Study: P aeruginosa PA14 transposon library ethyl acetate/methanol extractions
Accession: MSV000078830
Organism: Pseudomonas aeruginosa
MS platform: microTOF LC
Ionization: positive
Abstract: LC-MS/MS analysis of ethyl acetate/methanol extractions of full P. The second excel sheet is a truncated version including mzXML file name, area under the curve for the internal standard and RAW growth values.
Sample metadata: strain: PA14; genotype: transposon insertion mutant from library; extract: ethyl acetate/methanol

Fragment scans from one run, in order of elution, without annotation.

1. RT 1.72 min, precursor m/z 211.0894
70.068: 0.12
100.027: 0.08
110.068: 0.08
115.056: 0.11
130.043: 0.11
167.083: 0.09
168.069: 1.00
169.071: 0.11
181.074: 0.20
183.086: 0.35
193.077: 0.11
194.053: 0.09
194.124: 0.12
196.062: 0.37
197.066: 0.09

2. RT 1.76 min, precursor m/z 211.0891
86.098: 0.07
87.100: 0.08
93.046: 0.10
110.069: 0.12
128.060: 0.07
150.018: 0.06
155.088: 0.06
156.082: 0.06
168.069: 1.00
169.071: 0.13
170.079: 0.06
179.056: 0.07
181.091: 0.12
182.091: 0.09
183.092: 0.46
184.080: 0.06
193.069: 0.06
196.062: 0.40
197.062: 0.19
207.123: 0.07
211.085: 0.57

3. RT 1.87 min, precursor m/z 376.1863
86.098: 0.17
98.061: 0.13
121.036: 0.09
125.077: 0.19
126.069: 0.09
153.102: 0.34
155.088: 0.09
167.158: 0.10
181.103: 0.24
217.083: 0.18
229.152: 0.37
230.162: 0.12
239.141: 1.00
240.139: 0.18
245.097: 0.11
263.105: 0.22
266.149: 0.26
268.150: 0.10
294.177: 0.34
300.072: 0.11
312.198: 0.77
313.193: 0.32

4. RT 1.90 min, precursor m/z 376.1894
86.098: 0.10
124.073: 0.09
125.068: 0.17
126.076: 0.14
137.070: 0.08
153.101: 0.21
155.084: 0.12
181.097: 0.72
183.070: 0.16
202.072: 0.09
209.097: 0.11
211.142: 0.19
217.097: 0.23
229.153: 0.56
230.156: 0.12
233.128: 0.10
239.137: 0.67
240.141: 0.22
295.152: 0.08
312.193: 1.00
313.188: 0.16
358.178: 0.15

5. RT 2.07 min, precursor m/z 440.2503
70.062: 0.13
116.070: 0.13
167.082: 0.14
171.072: 0.17
183.148: 0.38
184.105: 0.14
195.072: 0.12
196.062: 0.22
197.066: 0.10
211.145: 0.21
212.104: 1.00
213.087: 0.47
229.154: 0.18
230.119: 0.25
308.173: 0.08
309.151: 0.08
310.132: 0.18
325.188: 0.09
326.208: 0.09
327.160: 0.31
343.201: 0.08
440.246: 0.08

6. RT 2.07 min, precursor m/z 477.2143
112.073: 0.13
113.068: 0.10
115.015: 0.10
136.080: 0.10
138.047: 0.10
150.055: 0.31
151.063: 0.14
157.103: 0.19
168.057: 0.25
185.093: 0.12
214.051: 0.60
215.135: 0.13
229.153: 1.00
230.151: 0.27
233.079: 0.11
237.118: 0.17
249.090: 0.21
260.187: 0.10
281.081: 0.10
358.172: 0.12
369.205: 0.22
378.127: 0.45

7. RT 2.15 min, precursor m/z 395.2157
110.071: 0.38
155.091: 0.56
178.127: 0.09
181.091: 0.12
191.078: 0.12
201.059: 0.10
206.060: 0.10
217.115: 0.24
218.123: 0.16
225.130: 0.11
229.153: 0.14
231.030: 0.09
238.142: 0.18
244.170: 0.11
246.115: 0.10
248.095: 0.11
249.095: 0.18
250.097: 0.14
266.122: 1.00
267.128: 0.18
328.144: 0.12
345.162: 0.10

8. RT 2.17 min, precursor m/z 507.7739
98.061: 0.12
101.068: 0.13
110.071: 0.20
155.090: 0.25
181.094: 0.15
191.083: 0.13
208.109: 0.22
209.093: 0.18
217.117: 1.00
223.119: 0.10
237.115: 0.14
266.123: 0.29
267.125: 0.12
314.169: 0.73
315.174: 0.13
345.168: 0.20
346.155: 0.22
363.178: 0.39
446.212: 0.11
473.222: 0.29
474.210: 0.39
491.232: 0.15

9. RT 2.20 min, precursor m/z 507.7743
110.070: 0.28
155.093: 0.28
181.097: 0.15
191.082: 0.31
199.110: 0.13
209.094: 0.15
213.133: 0.10
217.117: 1.00
218.119: 0.12
235.120: 0.12
237.116: 0.16
246.122: 0.13
249.097: 0.19
266.127: 0.38
314.171: 0.97
328.185: 0.22
345.167: 0.26
346.150: 0.25
363.173: 0.43
473.228: 0.19
474.211: 0.44
491.241: 0.20

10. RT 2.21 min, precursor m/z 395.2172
110.071: 1.00
116.070: 0.11
155.094: 0.58
166.063: 0.19
177.082: 0.12
183.155: 0.11
199.106: 0.29
207.103: 0.14
211.140: 0.19
217.118: 0.59
218.120: 0.16
238.140: 0.17
248.126: 0.19
249.100: 0.62
266.124: 0.87
267.128: 0.12
314.170: 0.24
322.173: 0.18
346.148: 0.14
350.263: 0.12
363.174: 0.14
393.206: 0.14

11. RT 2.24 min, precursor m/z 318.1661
70.064: 0.14
84.081: 0.11
120.080: 0.31
125.072: 0.13
126.058: 0.12
129.101: 0.33
130.066: 0.24
147.113: 0.14
153.101: 0.28
158.063: 0.09
167.058: 0.09
171.921: 0.10
181.092: 0.34
203.123: 0.12
217.134: 0.18
227.119: 0.29
228.120: 0.12
244.169: 0.20
255.109: 0.24
256.115: 0.15
300.169: 1.00
301.172: 0.17

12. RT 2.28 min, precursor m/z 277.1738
70.064: 0.69
84.043: 0.26
86.098: 0.33
99.061: 0.10
130.045: 0.27
137.072: 0.08
139.943: 0.07
147.076: 0.24
151.127: 0.09
167.157: 0.11
169.134: 0.69
170.137: 0.13
183.149: 0.87
184.152: 0.13
194.124: 0.10
195.137: 0.09
197.128: 0.24
211.142: 1.00
227.103: 0.50
241.159: 0.08
244.131: 0.44
264.205: 0.16

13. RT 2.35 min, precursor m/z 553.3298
70.067: 0.06
72.082: 0.07
133.062: 0.09
147.078: 0.14
169.129: 0.06
183.143: 0.15
184.109: 0.07
197.122: 0.09
211.140: 0.19
212.101: 0.21
213.095: 0.12
214.100: 0.05
227.104: 0.06
229.149: 0.21
230.113: 1.00
231.118: 0.17
244.129: 0.70
245.114: 0.29
246.121: 0.08
310.218: 0.09
329.179: 0.10
440.241: 0.08

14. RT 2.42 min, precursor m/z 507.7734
120.083: 0.24
181.094: 0.40
191.082: 0.47
198.127: 0.20
199.111: 0.25
208.110: 0.24
217.119: 1.00
237.113: 0.27
255.115: 0.22
263.139: 0.27
266.128: 0.26
286.137: 0.21
314.171: 0.70
318.148: 0.22
328.168: 0.43
328.687: 0.25
345.161: 0.40
346.156: 0.37
363.181: 0.31
392.171: 0.25
474.205: 0.49
491.233: 0.20

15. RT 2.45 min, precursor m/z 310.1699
70.064: 0.29
84.078: 0.17
104.054: 0.26
105.057: 0.06
110.065: 0.10
120.082: 0.43
129.100: 0.09
130.083: 0.23
134.071: 0.11
146.063: 0.07
147.113: 0.51
153.102: 0.08
209.120: 0.08
213.129: 0.06
217.132: 0.60
218.142: 0.09
226.154: 0.16
227.128: 0.12
241.117: 0.06
244.165: 1.00
245.162: 0.15
300.166: 0.13

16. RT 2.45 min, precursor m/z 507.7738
110.074: 0.24
126.054: 0.32
155.097: 0.53
166.055: 0.23
181.098: 0.30
191.077: 0.45
208.105: 0.32
209.107: 0.20
213.121: 0.59
217.118: 1.00
218.115: 0.28
225.137: 0.23
227.126: 0.30
235.119: 0.37
238.128: 0.25
245.095: 0.24
266.129: 0.39
314.169: 0.60
328.166: 0.41
363.176: 0.41
407.226: 0.22
474.218: 0.26

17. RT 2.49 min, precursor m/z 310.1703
70.065: 0.12
84.080: 0.14
104.054: 0.10
120.081: 0.31
121.084: 0.04
125.072: 0.05
129.100: 0.10
130.085: 0.16
147.113: 0.43
148.078: 0.05
153.103: 0.04
169.056: 0.04
201.118: 0.04
209.121: 0.05
210.130: 0.04
217.134: 0.42
218.137: 0.09
226.156: 0.12
227.145: 0.07
244.166: 1.00
263.138: 0.04
300.168: 0.12

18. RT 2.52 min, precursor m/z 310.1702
70.063: 0.42
84.080: 0.24
104.052: 0.25
105.055: 0.05
116.070: 0.07
120.080: 0.38
121.083: 0.04
125.069: 0.07
129.104: 0.10
130.085: 0.12
147.112: 0.54
209.132: 0.04
217.133: 0.31
218.142: 0.09
226.157: 0.20
227.141: 0.06
229.097: 0.05
244.164: 1.00
245.151: 0.05
246.127: 0.05
254.064: 0.04
300.175: 0.12

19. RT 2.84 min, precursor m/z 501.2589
70.061: 0.13
130.055: 0.19
137.077: 0.12
155.080: 0.26
183.090: 0.19
184.076: 0.53
188.135: 0.13
204.145: 0.26
213.094: 0.16
217.130: 0.17
229.097: 1.00
230.116: 0.54
231.114: 0.17
245.135: 0.15
252.128: 0.29
255.132: 0.15
261.127: 0.23
288.157: 0.13
301.178: 0.16
311.136: 0.16
337.226: 0.39
408.191: 0.14

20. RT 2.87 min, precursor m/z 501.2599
70.066: 0.08
120.080: 0.06
127.085: 0.10
136.074: 0.14
155.083: 0.28
183.151: 0.18
204.136: 0.14
213.085: 0.25
217.134: 0.15
230.113: 1.00
231.113: 0.13
233.124: 0.17
234.141: 0.06
245.126: 0.13
252.136: 0.14
261.122: 0.22
269.168: 0.09
301.195: 0.11
337.222: 0.26
338.224: 0.10
365.218: 0.08
387.208: 0.07

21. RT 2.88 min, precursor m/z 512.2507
70.065: 0.18
120.082: 0.21
136.072: 0.77
137.087: 0.13
155.083: 0.14
217.132: 1.00
218.141: 0.17
224.136: 0.15
230.112: 0.39
245.136: 0.16
252.135: 0.12
253.110: 0.13
281.124: 0.13
302.135: 0.12
303.157: 0.12
309.676: 0.14
337.220: 0.27
359.204: 0.33
386.188: 0.12
445.190: 0.12
501.278: 0.16
502.249: 0.20

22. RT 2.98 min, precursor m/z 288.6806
70.062: 0.16
83.056: 0.07
93.046: 0.25
107.057: 0.08
110.072: 1.00
116.073: 0.25
118.077: 0.08
120.080: 0.10
159.064: 0.13
168.090: 0.08
178.137: 0.55
179.133: 0.07
183.148: 0.11
186.088: 0.08
223.154: 0.17
228.085: 0.08
230.111: 0.07
234.942: 0.08
265.904: 0.08
272.123: 0.07
286.226: 0.07
287.174: 0.07

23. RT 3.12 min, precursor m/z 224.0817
107.005: 0.03
116.971: 0.02
119.035: 0.02
130.033: 0.03
152.049: 0.06
153.046: 0.03
170.063: 0.04
171.062: 0.05
178.034: 0.02
179.059: 1.00
180.064: 0.20
181.070: 0.02
190.993: 0.02
196.086: 0.03
197.076: 0.11
198.083: 0.01
206.079: 0.03
207.056: 0.22
208.057: 0.05
210.134: 0.01
224.078: 0.08

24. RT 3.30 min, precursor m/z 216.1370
83.044: 0.07
130.065: 0.06
131.070: 0.07
159.066: 0.66
160.071: 0.19
172.071: 0.36
184.069: 0.06
185.084: 0.09
186.050: 0.12
200.066: 0.08
216.134: 1.00

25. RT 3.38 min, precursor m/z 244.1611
97.104: 0.44
125.869: 0.46
130.065: 0.84
144.040: 0.41
147.059: 0.40
152.016: 0.49
158.053: 0.40
159.069: 0.37
172.080: 0.62
173.085: 0.63
174.101: 0.54
175.067: 0.87
184.063: 0.43
186.049: 0.41
188.981: 0.40
196.065: 0.32
197.084: 0.34
198.088: 0.84
211.087: 0.35
212.135: 0.32
223.088: 0.34
242.157: 1.00

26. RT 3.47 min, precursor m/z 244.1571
116.049: 0.11
120.045: 0.12
132.079: 0.11
146.063: 0.13
147.066: 0.14
154.069: 0.09
158.055: 0.19
158.199: 0.15
159.067: 1.00
160.067: 0.19
161.050: 0.10
163.062: 0.25
172.074: 0.64
173.068: 0.11
174.050: 0.30
175.061: 0.32
176.063: 0.17
184.076: 0.26
186.092: 0.50
188.071: 0.10
198.099: 0.09
200.066: 0.12

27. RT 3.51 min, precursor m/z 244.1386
127.058: 0.08
144.044: 0.09
146.059: 0.14
154.068: 0.12
158.060: 0.16
159.066: 1.00
160.076: 0.14
162.052: 0.11
172.070: 0.46
174.058: 0.20
175.062: 0.14
179.184: 0.08
183.071: 0.14
184.075: 0.17
185.087: 0.11
186.097: 0.16
188.076: 0.10
197.084: 0.13
198.087: 0.33
210.087: 0.11
212.103: 0.16
216.108: 0.22

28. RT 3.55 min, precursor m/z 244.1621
120.080: 0.08
130.079: 0.07
147.066: 0.07
156.084: 0.12
158.103: 0.08
159.067: 1.00
159.138: 0.07
160.072: 0.08
172.073: 0.46
174.050: 0.08
175.065: 0.07
176.066: 0.08
183.069: 0.13
184.088: 0.09
185.076: 0.08
186.055: 0.07
188.071: 0.18
198.098: 0.11
200.093: 0.07
203.124: 0.07
242.151: 0.24
244.166: 0.70

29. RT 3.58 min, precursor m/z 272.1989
138.049: 0.07
159.065: 0.38
160.072: 0.12
162.046: 0.08
165.021: 0.08
168.070: 0.08
171.111: 0.10
172.073: 0.38
175.061: 0.11
182.975: 0.09
183.069: 0.07
184.073: 0.37
185.083: 0.14
186.075: 0.07
188.071: 0.08
198.082: 0.12
202.088: 0.08
203.097: 0.07
226.125: 0.08
229.126: 0.10
270.183: 0.56
272.197: 1.00

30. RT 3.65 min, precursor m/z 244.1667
130.065: 0.06
132.049: 0.03
133.047: 0.05
143.074: 0.04
145.048: 0.04
146.060: 0.05
158.058: 0.04
159.068: 0.84
160.086: 0.05
172.072: 0.19
173.075: 0.07
175.061: 0.21
176.067: 0.08
183.061: 0.04
184.077: 0.15
185.083: 0.12
186.059: 0.04
192.113: 0.04
199.088: 0.05
226.125: 0.04
242.150: 0.12
244.168: 1.00

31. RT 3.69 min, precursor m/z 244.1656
123.116: 0.03
130.061: 0.02
146.058: 0.13
147.066: 0.06
158.060: 0.06
159.066: 0.29
160.074: 0.04
168.081: 0.03
170.095: 0.03
172.074: 0.20
173.082: 0.05
174.055: 0.09
175.062: 0.20
176.066: 0.03
184.076: 0.10
185.082: 0.16
186.090: 0.09
189.086: 0.02
202.099: 0.02
226.096: 0.02
242.150: 0.11
244.169: 1.00

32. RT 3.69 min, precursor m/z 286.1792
132.079: 0.15
150.034: 0.12
158.057: 0.20
159.072: 0.20
160.068: 0.12
162.056: 0.26
172.076: 0.11
174.052: 0.15
175.065: 0.51
183.069: 0.12
184.073: 0.35
185.082: 0.28
186.050: 0.24
188.071: 0.11
197.075: 0.15
198.087: 0.43
202.099: 0.15
211.099: 0.13
230.120: 0.13
270.184: 0.98
271.199: 0.12
286.181: 1.00

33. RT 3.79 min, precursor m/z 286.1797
120.049: 0.12
143.097: 0.15
145.048: 0.09
146.057: 0.26
147.064: 0.12
158.057: 0.11
159.068: 0.83
160.068: 0.09
162.046: 0.21
172.069: 0.27
175.058: 0.19
176.061: 0.21
183.068: 0.17
184.076: 0.37
186.076: 0.20
198.092: 0.63
200.080: 0.19
212.103: 0.12
222.184: 0.10
268.170: 0.12
270.191: 0.65
286.178: 1.00

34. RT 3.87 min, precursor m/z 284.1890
95.049: 0.16
130.058: 0.20
142.062: 0.13
146.063: 0.28
158.053: 0.39
159.072: 0.34
160.075: 0.40
162.047: 0.13
171.070: 0.18
172.077: 0.24
173.076: 0.18
174.072: 0.13
176.065: 0.13
177.040: 0.14
183.072: 0.24
184.072: 0.79
186.054: 0.19
188.074: 0.20
198.092: 1.00
200.069: 0.24
212.108: 0.44
270.182: 0.16

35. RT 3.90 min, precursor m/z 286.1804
146.063: 0.14
158.057: 0.16
159.069: 0.31
160.078: 0.15
162.061: 0.19
172.076: 0.14
174.055: 0.13
175.062: 0.39
176.072: 0.18
183.068: 0.22
184.075: 0.35
186.062: 0.17
188.066: 0.14
198.093: 0.41
199.093: 0.20
202.090: 0.10
212.104: 0.18
214.121: 0.10
226.119: 0.11
270.185: 0.33
284.190: 0.15
286.180: 1.00

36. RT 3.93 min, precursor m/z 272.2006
92.059: 0.01
130.066: 0.02
156.082: 0.01
158.058: 0.02
159.068: 0.28
160.070: 0.05
168.083: 0.02
172.074: 0.19
172.966: 0.01
173.080: 0.03
174.084: 0.01
175.063: 0.08
176.072: 0.01
184.075: 0.23
185.082: 0.12
186.088: 0.08
198.090: 0.03
199.096: 0.01
200.073: 0.01
256.171: 0.01
270.185: 0.29
272.199: 1.00

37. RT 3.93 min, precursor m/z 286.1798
130.061: 0.08
146.062: 0.17
156.074: 0.09
158.052: 0.11
159.067: 1.00
160.072: 0.16
162.049: 0.15
172.078: 0.28
174.056: 0.11
175.064: 0.29
176.061: 0.13
184.076: 0.33
185.077: 0.16
186.082: 0.36
188.072: 0.16
198.090: 0.20
200.072: 0.14
212.110: 0.16
240.136: 0.20
251.894: 0.08
270.180: 0.25
286.181: 0.64

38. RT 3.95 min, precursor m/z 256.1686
117.054: 0.07
130.063: 0.07
145.048: 0.08
159.070: 0.54
162.060: 0.17
170.064: 0.07
172.074: 0.33
174.054: 0.08
175.063: 0.33
183.067: 0.59
184.075: 1.00
185.084: 0.25
186.058: 0.57
188.065: 0.23
198.093: 1.00
199.093: 0.10
201.070: 0.09
212.101: 0.18
216.101: 0.09
240.143: 0.10
253.962: 0.08
256.169: 0.11

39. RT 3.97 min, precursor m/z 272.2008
116.049: 0.01
118.063: 0.01
145.051: 0.02
148.065: 0.01
158.061: 0.02
159.067: 0.46
160.071: 0.05
162.051: 0.02
168.079: 0.05
172.075: 0.14
173.079: 0.03
175.061: 0.03
184.075: 0.21
185.081: 0.13
186.089: 0.07
195.076: 0.01
198.093: 0.05
199.093: 0.01
202.081: 0.01
229.107: 0.01
270.185: 0.52
272.202: 1.00

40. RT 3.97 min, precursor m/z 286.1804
130.057: 0.10
146.057: 0.14
147.066: 0.15
158.058: 0.23
159.066: 0.90
160.073: 0.23
162.054: 0.35
172.076: 0.42
174.059: 0.11
175.063: 0.55
176.067: 0.25
183.061: 0.22
184.073: 0.50
185.084: 0.22
186.078: 0.19
198.092: 0.57
199.094: 0.10
218.061: 0.11
240.135: 0.11
270.183: 0.12
284.203: 0.10
286.177: 1.00

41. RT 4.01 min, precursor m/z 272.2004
131.070: 0.01
145.048: 0.02
146.056: 0.04
158.058: 0.04
159.068: 0.25
160.075: 0.03
162.045: 0.01
168.079: 0.04
172.075: 0.22
173.084: 0.03
174.090: 0.02
175.060: 0.05
184.075: 0.15
185.081: 0.12
186.088: 0.05
187.099: 0.01
188.067: 0.02
198.091: 0.02
199.096: 0.01
242.156: 0.01
270.185: 0.26
272.200: 1.00

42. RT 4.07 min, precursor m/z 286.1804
118.063: 0.06
130.065: 0.14
146.060: 0.11
147.066: 0.07
158.061: 0.19
159.068: 0.84
160.071: 0.08
162.054: 0.22
172.076: 0.34
175.063: 0.69
183.069: 0.23
184.074: 0.49
186.083: 0.21
188.071: 0.15
198.090: 0.43
199.101: 0.10
200.104: 0.12
201.076: 0.08
212.110: 0.08
227.123: 0.06
284.198: 0.07
286.179: 1.00

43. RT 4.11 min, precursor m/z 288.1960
146.058: 0.05
147.073: 0.06
156.082: 0.05
158.060: 0.06
159.068: 0.36
160.074: 0.06
162.054: 0.13
172.076: 0.10
174.053: 0.06
175.064: 0.22
176.067: 0.04
184.072: 0.14
185.082: 0.06
186.085: 0.12
188.069: 0.07
189.075: 0.06
198.089: 0.13
199.092: 0.04
200.074: 0.05
270.189: 0.06
286.181: 0.30
288.195: 1.00

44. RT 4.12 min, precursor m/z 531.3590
184.063: 0.05
185.091: 0.05
186.092: 0.06
189.078: 0.06
199.093: 0.07
202.082: 0.05
249.040: 0.04
260.165: 0.33
261.158: 0.10
263.156: 0.04
268.007: 0.05
270.184: 0.71
271.185: 0.20
272.198: 1.00
273.208: 0.41
274.186: 0.08
275.185: 0.05
284.135: 0.05
308.153: 0.05
382.265: 0.04
451.128: 0.05
529.307: 0.06

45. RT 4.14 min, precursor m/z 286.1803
146.062: 0.10
158.060: 0.16
159.068: 0.71
160.072: 0.11
162.056: 0.22
172.076: 0.26
174.057: 0.07
175.063: 0.37
176.068: 0.04
183.071: 0.07
184.076: 0.38
185.081: 0.08
186.085: 0.15
188.070: 0.10
198.093: 0.38
199.098: 0.09
200.074: 0.11
202.086: 0.09
240.136: 0.06
270.187: 0.07
284.204: 0.10
286.181: 1.00

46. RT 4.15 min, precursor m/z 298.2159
146.060: 0.08
158.055: 0.05
159.074: 0.18
160.078: 0.12
167.067: 0.06
168.082: 0.07
170.055: 0.05
172.076: 0.31
173.079: 0.09
175.061: 0.10
177.032: 0.05
185.085: 0.07
186.097: 0.09
197.084: 0.05
210.088: 0.14
211.099: 0.11
212.098: 0.06
214.080: 0.09
228.143: 0.06
242.148: 0.06
296.197: 0.07
298.212: 1.00

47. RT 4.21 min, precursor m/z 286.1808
132.042: 0.06
146.059: 0.08
156.078: 0.09
158.059: 0.16
159.068: 0.76
160.074: 0.12
162.055: 0.14
172.075: 0.16
173.079: 0.07
175.063: 0.44
176.069: 0.06
183.067: 0.07
184.076: 0.36
185.084: 0.08
186.065: 0.12
188.073: 0.14
198.091: 0.31
199.096: 0.14
200.074: 0.06
212.103: 0.10
284.198: 0.11
286.180: 1.00

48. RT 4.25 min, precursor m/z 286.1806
146.060: 0.12
158.062: 0.18
159.068: 0.49
160.072: 0.10
162.056: 0.36
172.077: 0.23
174.051: 0.05
175.062: 0.28
176.066: 0.07
183.068: 0.12
184.075: 0.40
185.079: 0.13
188.074: 0.10
198.092: 0.24
199.097: 0.06
202.089: 0.07
212.105: 0.08
226.130: 0.06
240.138: 0.11
270.188: 0.06
284.195: 0.12
286.181: 1.00

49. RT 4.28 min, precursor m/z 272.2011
130.061: 0.01
147.065: 0.01
158.058: 0.02
159.067: 0.55
160.072: 0.06
168.079: 0.04
169.084: 0.01
172.075: 0.27
173.080: 0.06
175.063: 0.04
183.067: 0.01
184.075: 0.30
185.082: 0.19
186.089: 0.07
187.089: 0.02
188.070: 0.02
198.092: 0.04
199.102: 0.02
200.108: 0.01
214.112: 0.01
270.185: 0.49
272.201: 1.00

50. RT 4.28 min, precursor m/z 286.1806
146.058: 0.06
158.059: 0.08
159.068: 0.61
160.070: 0.10
162.055: 0.26
172.074: 0.13
173.078: 0.08
174.056: 0.07
175.061: 0.28
183.067: 0.10
184.076: 0.22
185.082: 0.09
186.078: 0.09
188.071: 0.13
196.073: 0.05
198.089: 0.41
199.094: 0.07
202.086: 0.06
212.106: 0.07
240.140: 0.06
284.198: 0.15
286.178: 1.00

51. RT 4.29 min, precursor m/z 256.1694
146.058: 0.15
158.058: 0.05
159.067: 0.71
168.080: 0.05
172.073: 0.25
173.082: 0.17
174.060: 0.10
175.060: 0.27
176.076: 0.07
184.076: 0.48
185.079: 0.27
186.056: 1.00
187.065: 0.06
188.070: 0.13
190.119: 0.06
200.079: 0.15
202.084: 0.08
214.117: 0.05
241.107: 0.05
251.814: 0.05
252.958: 0.05
256.171: 0.42

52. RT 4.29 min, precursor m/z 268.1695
143.083: 0.01
154.066: 0.01
158.061: 0.04
159.068: 0.41
160.071: 0.04
168.080: 0.11
170.061: 0.03
172.074: 0.27
173.078: 0.02
183.070: 0.06
184.075: 1.00
185.082: 0.55
186.092: 0.11
187.090: 0.02
198.092: 0.10
199.098: 0.03
200.108: 0.02
211.092: 0.02
212.114: 0.01
268.170: 0.04

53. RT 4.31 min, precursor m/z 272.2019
130.062: 0.01
145.051: 0.01
158.059: 0.03
159.068: 0.49
160.071: 0.08
168.080: 0.04
169.083: 0.01
172.076: 0.21
173.079: 0.06
175.062: 0.03
176.066: 0.01
183.066: 0.01
184.075: 0.27
185.082: 0.17
186.088: 0.08
187.094: 0.01
188.072: 0.02
198.093: 0.03
199.098: 0.01
200.106: 0.01
270.185: 0.41
272.202: 1.00

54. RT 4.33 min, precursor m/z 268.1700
130.063: 0.03
146.063: 0.02
158.058: 0.03
159.068: 0.45
160.076: 0.03
166.063: 0.01
167.074: 0.01
168.080: 0.20
170.057: 0.03
172.075: 0.14
173.080: 0.03
182.095: 0.02
183.073: 0.02
184.075: 1.00
185.082: 0.62
186.089: 0.23
187.093: 0.02
197.084: 0.02
198.090: 0.15
199.095: 0.02
200.099: 0.02
245.721: 0.01

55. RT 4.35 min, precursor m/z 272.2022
130.066: 0.01
145.049: 0.01
146.062: 0.01
158.060: 0.02
159.068: 0.51
160.071: 0.07
162.055: 0.01
168.080: 0.06
169.086: 0.01
172.076: 0.25
173.081: 0.06
174.087: 0.01
175.061: 0.06
184.076: 0.30
185.082: 0.21
186.089: 0.09
187.096: 0.01
188.069: 0.01
198.089: 0.03
199.096: 0.01
270.186: 0.49
272.202: 1.00

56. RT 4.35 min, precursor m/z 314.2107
130.057: 0.16
146.054: 0.12
153.015: 0.15
158.055: 0.14
159.069: 0.19
160.076: 0.16
161.082: 0.11
163.062: 0.08
172.076: 0.37
173.076: 0.14
175.065: 0.24
176.078: 0.09
184.074: 0.26
188.071: 0.13
198.089: 0.16
200.108: 0.25
216.089: 0.13
245.103: 0.09
272.208: 0.09
296.191: 0.13
312.193: 0.12
314.211: 1.00

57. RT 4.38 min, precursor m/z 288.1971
130.065: 0.02
146.060: 0.05
147.066: 0.02
158.060: 0.09
159.067: 0.47
160.071: 0.07
162.055: 0.11
172.076: 0.12
173.082: 0.05
175.062: 0.19
183.067: 0.07
184.074: 0.17
185.081: 0.06
186.086: 0.15
188.069: 0.06
198.090: 0.23
199.095: 0.04
200.102: 0.03
212.107: 0.03
240.136: 0.02
286.180: 0.35
288.196: 1.00

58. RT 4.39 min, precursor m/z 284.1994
130.067: 0.15
146.058: 0.21
158.061: 0.21
159.067: 0.81
160.074: 0.19
162.055: 0.21
172.075: 0.37
174.057: 0.10
175.063: 0.16
183.069: 0.27
184.075: 1.00
185.084: 0.24
186.056: 0.47
188.068: 0.11
198.089: 0.86
199.094: 0.16
200.072: 0.14
202.083: 0.11
212.106: 0.24
226.125: 0.12
240.137: 0.15
284.198: 0.50

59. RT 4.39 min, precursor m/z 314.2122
69.071: 0.09
158.087: 0.08
159.066: 0.48
160.074: 0.12
162.055: 0.20
172.075: 0.19
173.081: 0.08
174.053: 0.13
175.058: 0.09
176.063: 0.11
184.077: 0.21
185.099: 0.08
188.071: 0.16
189.081: 0.09
196.078: 0.18
198.085: 0.08
200.104: 0.19
201.102: 0.08
226.078: 0.09
296.202: 0.10
298.211: 0.19
314.209: 1.00

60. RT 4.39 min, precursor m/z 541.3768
146.055: 0.02
158.994: 0.02
159.066: 0.02
160.073: 0.03
186.089: 0.02
211.902: 0.02
228.143: 0.02
258.135: 0.02
269.018: 0.01
270.046: 0.02
270.185: 1.00
271.189: 0.42
272.200: 0.74
273.206: 0.19
274.184: 0.03
286.180: 0.02
288.201: 0.02
299.222: 0.02
333.999: 0.02
339.774: 0.02
386.477: 0.02
469.204: 0.02

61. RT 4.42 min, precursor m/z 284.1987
146.062: 0.16
147.066: 0.11
158.058: 0.27
159.067: 0.85
160.075: 0.12
162.056: 0.27
172.076: 0.32
173.085: 0.08
175.063: 0.29
176.075: 0.10
183.068: 0.44
184.075: 0.74
185.080: 0.16
186.057: 0.39
188.072: 0.13
198.091: 1.00
199.095: 0.10
202.082: 0.12
212.109: 0.11
226.124: 0.07
240.139: 0.12
284.201: 0.31

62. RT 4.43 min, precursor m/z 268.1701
130.065: 0.02
145.051: 0.02
158.060: 0.02
159.067: 0.50
160.073: 0.03
168.080: 0.18
170.062: 0.04
172.075: 0.24
173.079: 0.04
183.070: 0.02
184.076: 1.00
185.083: 0.54
186.089: 0.17
198.092: 0.08
199.105: 0.03
200.106: 0.02
210.095: 0.02
268.173: 0.01

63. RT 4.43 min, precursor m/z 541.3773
166.080: 0.01
176.998: 0.02
185.081: 0.03
186.087: 0.02
188.062: 0.01
207.215: 0.01
246.052: 0.02
258.145: 0.03
269.171: 0.02
270.184: 1.00
271.189: 0.14
272.201: 0.89
273.204: 0.13
274.206: 0.02
284.191: 0.03
286.197: 0.02
288.200: 0.01
369.169: 0.01
371.168: 0.01
512.534: 0.03
